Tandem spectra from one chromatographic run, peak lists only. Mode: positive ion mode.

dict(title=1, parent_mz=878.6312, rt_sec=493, peaks=[(236.2392,100),(518.5003,41),(536.5015,23),(184.0759,21),(537.5115,15),(519.4899,12),(200.9524,12),(506.4967,11),(254.2457,10),(224.2318,8),(264.2734,8),(355.2697,8),(226.9532,7),(175.1484,7)])

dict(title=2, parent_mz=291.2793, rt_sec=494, peaks=[(291.2760,100),(109.0761,12),(276.2561,6),(184.8744,4),(136.0728,3),(115.9628,3)])

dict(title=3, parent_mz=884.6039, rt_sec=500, peaks=[(884.6056,100),(200.9525,9),(226.9441,8),(378.9166,7),(184.0715,5),(336.9329,5),(270.9736,4),(158.9599,4),(430.9182,4),(125.1043,4),(352.8828,3),(404.9063,3),(269.9937,3),(582.8891,3)])

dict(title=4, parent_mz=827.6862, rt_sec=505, peaks=[(184.0738,100),(425.3337,72),(427.3087,57),(423.3443,46),(426.3418,32),(158.9648,21),(226.9441,20),(424.3455,16),(200.9586,14),(428.3156,13),(645.4783,13),(425.2709,11),(146.9869,10),(352.9134,9)])

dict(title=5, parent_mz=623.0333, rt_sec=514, peaks=[(540.0035,100),(623.0347,80),(477.9911,58),(558.0137,31),(475.9935,29),(393.9667,27),(413.9781,23),(541.0060,18),(455.9903,16),(415.9688,14),(353.9577,13),(289.9284,12),(290.9365,12),(457.9815,10)])

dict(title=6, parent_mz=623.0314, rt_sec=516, peaks=[(540.0075,100),(623.0239,100),(558.0191,44),(477.9905,41),(415.9755,24),(475.9866,24),(393.9645,23),(540.9976,18),(455.9939,17),(413.9828,14),(331.9458,11),(457.9625,11),(351.9533,10),(200.9519,10)])

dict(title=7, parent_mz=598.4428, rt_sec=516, peaks=[(530.4570,100),(596.5934,43),(200.9542,36),(340.3523,31),(283.2609,30),(312.3274,28),(311.2943,26),(531.4604,20),(226.9480,11),(190.9206,11),(531.3718,10),(313.3352,9),(158.9673,9),(329.2361,8)])

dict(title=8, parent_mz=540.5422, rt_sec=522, peaks=[(540.5481,100),(200.9521,38),(256.2637,9),(311.2961,8),(499.2822,4),(135.0013,4),(283.2676,3),(201.9529,3),(184.8963,3),(537.5089,3),(538.4536,2),(248.1447,2)])

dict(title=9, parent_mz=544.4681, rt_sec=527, peaks=[(544.4753,100),(541.5494,13),(542.5579,13),(184.8856,11),(158.9666,10),(184.8552,5),(200.9444,5),(226.8775,5),(252.2738,4),(257.2603,4),(252.8757,4),(121.9812,4),(320.8712,3),(294.8634,3)])

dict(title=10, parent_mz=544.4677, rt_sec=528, peaks=[(544.4677,100),(541.5494,15),(542.5377,13),(200.9530,13),(135.0050,7),(226.8706,6),(264.2544,5),(202.9873,5),(541.4689,4),(97.1027,4),(143.0845,4),(294.8609,4),(541.4031,3),(184.8896,3)])

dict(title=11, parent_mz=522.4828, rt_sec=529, peaks=[(222.2206,100),(236.2367,99),(250.2492,17),(254.2475,16),(210.2254,15),(184.8925,15),(252.8813,15),(224.2384,13),(237.2357,13),(240.2300,10),(264.2728,7),(238.2444,6),(216.9256,6),(158.9634,6)])

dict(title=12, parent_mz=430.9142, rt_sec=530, peaks=[(165.0915,100),(158.9630,51),(429.3129,29),(226.9517,26),(191.1079,26),(177.0931,20),(219.1299,16),(205.1184,15),(233.1566,14),(166.0961,14),(149.0988,10),(163.1108,10),(206.1248,10),(175.1095,9)])

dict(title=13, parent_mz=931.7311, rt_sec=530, peaks=[(485.3605,100),(486.3619,33),(226.9538,20),(200.9546,11),(485.2491,10),(216.9234,9),(487.3667,7),(456.8389,7),(469.3490,6),(388.8504,6),(158.9617,6),(352.9152,5),(404.8683,5),(208.2103,5)])

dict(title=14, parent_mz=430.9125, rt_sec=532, peaks=[(158.9659,100),(226.9523,47),(165.0927,39),(429.3148,28),(205.1240,19),(177.0933,17),(121.1083,12),(158.9339,11),(191.1031,10),(219.1405,8),(201.1263,8),(187.1091,8),(106.0820,7),(175.1145,7)])

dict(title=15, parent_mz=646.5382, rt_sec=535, peaks=[(646.5317,100),(614.5031,26),(615.5072,15),(616.5189,11),(616.4622,6),(462.3559,6),(644.4833,5),(532.4602,5),(335.2000,4),(363.2160,4),(466.3296,4),(617.5449,4),(611.4009,4),(224.2511,3)])

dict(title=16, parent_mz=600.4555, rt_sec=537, peaks=[(532.4680,100),(533.4709,39),(200.9550,21),(532.3843,11),(598.5269,10),(158.9641,8),(226.9414,7),(598.5803,7),(258.9069,6),(532.3450,5),(534.4769,5),(597.5403,5),(283.2670,5),(184.8913,5)])

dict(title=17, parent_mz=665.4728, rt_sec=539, peaks=[(665.4716,100),(532.4719,31),(226.9505,21),(200.9520,14),(204.1053,14),(158.9648,13),(533.4625,11),(637.4872,8),(663.4654,8),(662.5497,8),(663.5258,8),(600.4936,7),(663.6156,7),(441.3338,7)])

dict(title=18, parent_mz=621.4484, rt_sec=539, peaks=[(540.0076,100),(621.4500,71),(558.0104,46),(455.9805,43),(477.9889,35),(475.9940,27),(558.4910,18),(413.9782,18),(216.9123,17),(457.9830,16),(619.4829,15),(416.9635,11),(290.9233,11),(176.0730,11)])

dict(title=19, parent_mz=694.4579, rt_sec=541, peaks=[(558.4866,100),(559.4884,40),(226.9496,15),(200.9528,15),(226.9298,12),(216.9249,11),(158.9607,10),(560.4911,8),(218.9154,7),(559.3665,5),(691.5386,4)])

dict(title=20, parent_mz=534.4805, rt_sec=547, peaks=[(264.2641,100),(236.2354,93),(282.2661,29),(265.2762,19),(532.4760,19),(252.2622,18),(158.9613,17),(237.2361,16),(413.3399,15),(531.3848,14),(200.9557,14),(254.2500,12),(283.2839,11),(135.0003,9)])

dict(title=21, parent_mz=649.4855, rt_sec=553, peaks=[(649.4789,100),(468.3418,14),(469.3628,13),(204.1105,13),(647.5015,12),(314.1806,6),(204.0887,5),(222.1300,4),(646.5150,4),(647.6204,4),(365.2582,4),(165.1226,4),(142.9352,4),(647.4262,4)])

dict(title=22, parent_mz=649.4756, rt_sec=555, peaks=[(649.4758,100),(468.3568,35),(647.5359,18),(204.1064,13),(205.1180,8),(647.4835,8),(469.3619,7),(164.9229,7),(226.9476,6),(646.5303,5),(647.4194,5),(158.9597,5),(634.4714,4),(200.9492,4)])

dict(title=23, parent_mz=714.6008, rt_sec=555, peaks=[(714.5927,100),(497.2706,28),(711.5507,17),(712.5774,17),(712.6129,17),(696.5712,9),(200.9552,8),(232.9121,8),(576.4957,8),(498.2276,8),(226.9560,7),(158.9616,7),(546.4597,7),(544.4243,7)])

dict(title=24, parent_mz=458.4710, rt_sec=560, peaks=[(458.4721,100),(456.4239,4),(264.2318,4),(441.2566,4)])

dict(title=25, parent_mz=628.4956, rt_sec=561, peaks=[(560.4965,100),(561.5057,44),(200.9551,11),(562.4918,10),(226.9404,9),(158.9650,8),(561.4471,7),(625.4838,7),(628.4989,6),(560.3712,6),(218.9175,5),(306.2851,4),(342.3732,4),(373.1674,4)])

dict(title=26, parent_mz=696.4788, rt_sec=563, peaks=[(560.5007,100),(561.4980,47),(226.9494,15),(158.9625,11),(216.9289,9),(218.9241,8),(562.4729,6),(200.9533,5),(560.3954,5),(562.5085,4)])

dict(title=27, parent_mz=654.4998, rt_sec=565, peaks=[(586.5152,100),(587.5092,43),(226.9550,11),(588.5260,9),(586.3628,4)])

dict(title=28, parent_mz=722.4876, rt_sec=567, peaks=[(586.5169,100),(587.5185,44),(226.9555,17),(588.5281,12),(586.3753,7),(216.9208,5),(587.4040,5),(158.9659,4),(200.9513,4)])

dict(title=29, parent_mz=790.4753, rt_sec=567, peaks=[(226.9516,100),(158.9646,60),(586.5284,24),(200.9422,12),(649.5076,10),(216.9095,9),(586.4598,9),(184.0759,8),(164.0067,8),(184.0525,8),(790.4814,7),(243.9421,7),(650.5129,7),(218.9168,7)])

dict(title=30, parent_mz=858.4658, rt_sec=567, peaks=[(226.9520,100),(158.9647,33),(586.4944,13),(294.9333,9),(226.8901,8),(587.5001,8),(352.8962,7),(216.9114,6),(336.9156,6),(243.9421,6),(378.9044,6),(312.9658,5),(200.9408,5),(316.9921,5)])

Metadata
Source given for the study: animalia
Mass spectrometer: maXis
Preparation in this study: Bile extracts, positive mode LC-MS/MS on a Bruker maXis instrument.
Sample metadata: method: positive mode LC-MS/MS, maXis; material: intestine
Study: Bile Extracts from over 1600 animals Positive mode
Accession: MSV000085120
